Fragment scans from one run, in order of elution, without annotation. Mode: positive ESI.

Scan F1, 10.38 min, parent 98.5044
strong (>30%): 86.9956 96.0016
medium (5-30%): 96.9984
weak (<5%): 85.9971

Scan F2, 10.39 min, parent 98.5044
strong (>30%): 86.9958 96.0018
medium (5-30%): 82.9876 85.9973 95.0051 97.0033
weak (<5%): 87.0373

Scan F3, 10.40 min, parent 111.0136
strong (>30%): 86.9960 96.0016
medium (5-30%): 77.9882 87.9958 97.0008 98.0010 99.0055 107.0070 109.0079
weak (<5%): 105.0071

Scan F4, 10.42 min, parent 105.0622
strong (>30%): 105.0618
medium (5-30%): 79.0457 90.0102 103.0458
weak (<5%): 81.0227

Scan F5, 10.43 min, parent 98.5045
strong (>30%): 86.9965 96.0016
medium (5-30%): 77.9898 85.9986 87.9695 90.9347

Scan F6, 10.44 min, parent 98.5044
strong (>30%): 86.9960 96.0020
medium (5-30%): 82.9794 95.0024
weak (<5%): 77.9900 79.9855 87.9910

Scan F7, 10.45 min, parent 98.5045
strong (>30%): 86.9963 96.0016
medium (5-30%): 77.9853 89.9565 90.9394 95.0038

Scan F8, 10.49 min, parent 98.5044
strong (>30%): 86.9955 96.0005
medium (5-30%): 86.0003 95.0034 96.0903
weak (<5%): 90.9390

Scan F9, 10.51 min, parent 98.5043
strong (>30%): 86.9952 96.0036
medium (5-30%): 77.9901 88.0159 90.9382 95.0068 97.0042
weak (<5%): 81.9436

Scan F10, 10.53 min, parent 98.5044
strong (>30%): 86.9960
medium (5-30%): 77.9887 81.9939 85.9989 87.9943 88.9456 90.9388 96.0038

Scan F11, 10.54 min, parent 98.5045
strong (>30%): 86.9950
medium (5-30%): 81.0261 90.9408 95.0015 96.0004

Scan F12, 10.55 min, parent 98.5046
strong (>30%): 86.9959 96.0021
medium (5-30%): 77.9896 87.0865 90.9394 97.0025

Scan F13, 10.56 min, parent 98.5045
strong (>30%): 86.9965 96.0010
medium (5-30%): 88.9432 95.0028 97.0010

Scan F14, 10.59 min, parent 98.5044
strong (>30%): 86.9955 96.0012
medium (5-30%): 77.9901 82.9864 87.9965 97.0004

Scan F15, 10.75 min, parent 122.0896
strong (>30%): 105.0629
medium (5-30%): 79.0424 122.0915

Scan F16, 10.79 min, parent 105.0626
strong (>30%): 79.0438 105.0619
medium (5-30%): 77.0342 90.0115 95.0394 103.0480

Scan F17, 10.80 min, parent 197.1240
strong (>30%): 197.1240
medium (5-30%): 78.9880 124.1066 125.9602 128.9452 132.0749 141.1319 154.0681 169.1243 171.0934 172.9716
weak (<5%): 100.0677 131.9563 176.9654 178.0175

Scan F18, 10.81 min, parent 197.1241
strong (>30%): 197.1218
medium (5-30%): 124.1018 154.0732 161.0639 169.1308 172.9697 174.9759 195.1061
weak (<5%): 83.0125 88.9238 97.9805 98.0409 106.9830 107.9438 110.0673 125.1043 125.9568 126.0735 138.9461 141.1314 151.0011 154.9811 157.9969 158.9561 168.9725 169.9760

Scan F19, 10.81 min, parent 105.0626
strong (>30%): 105.0619
medium (5-30%): 97.0020 103.0468
weak (<5%): 79.0413

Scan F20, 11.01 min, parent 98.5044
strong (>30%): 86.9956 96.0032
medium (5-30%): 77.9880

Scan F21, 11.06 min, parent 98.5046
strong (>30%): 86.9961 96.0017
medium (5-30%): 90.9386 97.0003

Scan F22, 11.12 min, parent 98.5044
strong (>30%): 86.9957 96.0011
medium (5-30%): 77.9901 80.0046 85.9957 90.9415 97.0037

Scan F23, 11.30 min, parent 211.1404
strong (>30%): 211.1404
medium (5-30%): 86.0876 138.1184 155.1424 183.1422
weak (<5%): 84.9486 86.0124 98.0525 107.9207 114.0837 125.0769 126.0373 137.0662 155.0712 164.9781 166.1126 167.1492 176.0138 186.9243 192.9765 201.0027 204.9392

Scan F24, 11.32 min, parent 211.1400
strong (>30%): 211.1398
medium (5-30%): 86.0869 125.9776 183.1465
weak (<5%): 83.0518 98.0492 110.0643 123.1078 125.0662 129.9263 130.9237 134.9807 153.0587 154.0719 155.1519 162.0013 165.0126 165.9998 167.9401 170.9542 177.0969 179.0349 183.0115 185.1621 186.9510 197.0397 197.1192 205.0321

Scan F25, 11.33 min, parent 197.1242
strong (>30%): 169.1297 197.1262
medium (5-30%): 98.0527 124.1058 138.9443 141.1265 143.9729 151.1166 153.0061 154.0674 176.0201
weak (<5%): 88.9492 156.9507 188.9216

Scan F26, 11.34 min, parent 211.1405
strong (>30%): 211.1389
medium (5-30%): 86.0881 98.0534 183.1429
weak (<5%): 111.0352 114.0796 118.9329 130.0333 138.1176 139.0265 147.9439 149.9330 154.0681 155.0676 155.1523 189.1670 192.1159 194.9350 197.1249

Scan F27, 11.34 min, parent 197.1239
strong (>30%): 197.1243
medium (5-30%): 98.0556 100.0701 124.0965 141.1352 150.0814 154.0678 167.1494 169.1316
weak (<5%): 131.9415 165.0702

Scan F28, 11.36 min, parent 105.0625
strong (>30%): 105.0625
medium (5-30%): 79.0458 103.0454
weak (<5%): 87.0406

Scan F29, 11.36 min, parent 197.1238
strong (>30%): 197.1247
medium (5-30%): 98.0544 124.1080 136.0417 140.0583 153.0402 154.0627 169.1304 190.9903
weak (<5%): 85.0574 126.1247 174.9887 180.0686 184.9850 185.0665

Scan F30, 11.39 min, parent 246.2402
strong (>30%): 246.2394
medium (5-30%): 120.0723 228.2237
weak (<5%): 84.0726 85.9548 86.1000 88.0652 102.0820 121.0223 152.9491 154.0683 158.9362 172.1002 176.0205 191.9838 200.1023 211.1177 213.0833 217.1348 219.0447 224.0747 227.0974 235.0271

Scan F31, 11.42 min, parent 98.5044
strong (>30%): 86.9961
medium (5-30%): 89.9293 90.9417 95.0088 96.0025 96.9960

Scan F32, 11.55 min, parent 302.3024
strong (>30%): 302.2985
medium (5-30%): 88.0663 106.0783 106.0917 136.0708 142.1199 197.1276 219.1026 261.0388
weak (<5%): 174.0024 230.1394 245.1249 247.0010 272.3203 273.1758 275.2841 278.9942 284.2753 300.1827

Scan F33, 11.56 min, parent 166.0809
strong (>30%): 120.0742 166.0819
medium (5-30%): 82.0268 84.9501 96.0704 106.0676 124.0578 125.9890 126.0466

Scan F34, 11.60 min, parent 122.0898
strong (>30%): 105.0629 122.0893
medium (5-30%): 106.0638

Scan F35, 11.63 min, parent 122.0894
strong (>30%): 105.0620
medium (5-30%): 79.0463 106.0653 122.0897

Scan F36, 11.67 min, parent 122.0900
strong (>30%): 105.0627 122.0906
medium (5-30%): 106.0660

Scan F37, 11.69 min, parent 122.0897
strong (>30%): 105.0628 122.0898
medium (5-30%): 79.0449 106.0647

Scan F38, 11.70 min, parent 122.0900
strong (>30%): 105.0618
medium (5-30%): 106.0628 122.0918

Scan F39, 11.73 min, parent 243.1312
strong (>30%): 243.1315
medium (5-30%): 111.1102 120.0692 155.9763 170.0992 217.1322 227.0998 237.1294

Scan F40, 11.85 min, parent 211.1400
strong (>30%): 211.1387
medium (5-30%): 86.0872 114.0832 184.1423
weak (<5%): 87.0364 135.1259 153.1218 155.1537 170.0992 183.1425 195.1099

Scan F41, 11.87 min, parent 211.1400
strong (>30%): 211.1414
medium (5-30%): 86.0874 98.0513 106.0722 114.0832 153.0593 154.0535 154.0701
weak (<5%): 111.1105 124.0702 192.0962

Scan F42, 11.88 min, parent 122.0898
strong (>30%): 105.0619 122.0914
medium (5-30%): 79.0433 88.0143 104.9736

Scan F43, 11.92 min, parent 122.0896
strong (>30%): 105.0631 122.0906
medium (5-30%): 79.0454 105.0389 106.0685
weak (<5%): 94.0571

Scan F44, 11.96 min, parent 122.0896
strong (>30%): 105.0623 122.0889
medium (5-30%): 79.0442 106.0664 120.0760

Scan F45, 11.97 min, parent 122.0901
strong (>30%): 105.0620
medium (5-30%): 79.0449 106.0627 122.0928

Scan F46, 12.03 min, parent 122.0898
strong (>30%): 105.0633 122.0910
medium (5-30%): 79.0457

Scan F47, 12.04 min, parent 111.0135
strong (>30%): 87.9952 97.0020 106.0073
medium (5-30%): 97.9979 107.0082 111.0141

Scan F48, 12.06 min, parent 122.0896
strong (>30%): 105.0612 122.0897
medium (5-30%): 103.0459 106.0672

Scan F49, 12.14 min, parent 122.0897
strong (>30%): 105.0626 122.0909
medium (5-30%): 74.9433 103.0445 106.0668 113.9547 118.9599
weak (<5%): 98.9367

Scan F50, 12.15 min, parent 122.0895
strong (>30%): 105.0619
medium (5-30%): 97.9983 122.0896
weak (<5%): 79.0452 88.9915

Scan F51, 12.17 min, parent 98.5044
strong (>30%): 86.9966 87.9952 96.0006 97.0002
medium (5-30%): 77.9868 82.9861 92.9923 95.0034

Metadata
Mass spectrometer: maXis
Run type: blank
Method: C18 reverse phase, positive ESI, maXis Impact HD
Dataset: HMP cultures full set
MassIVE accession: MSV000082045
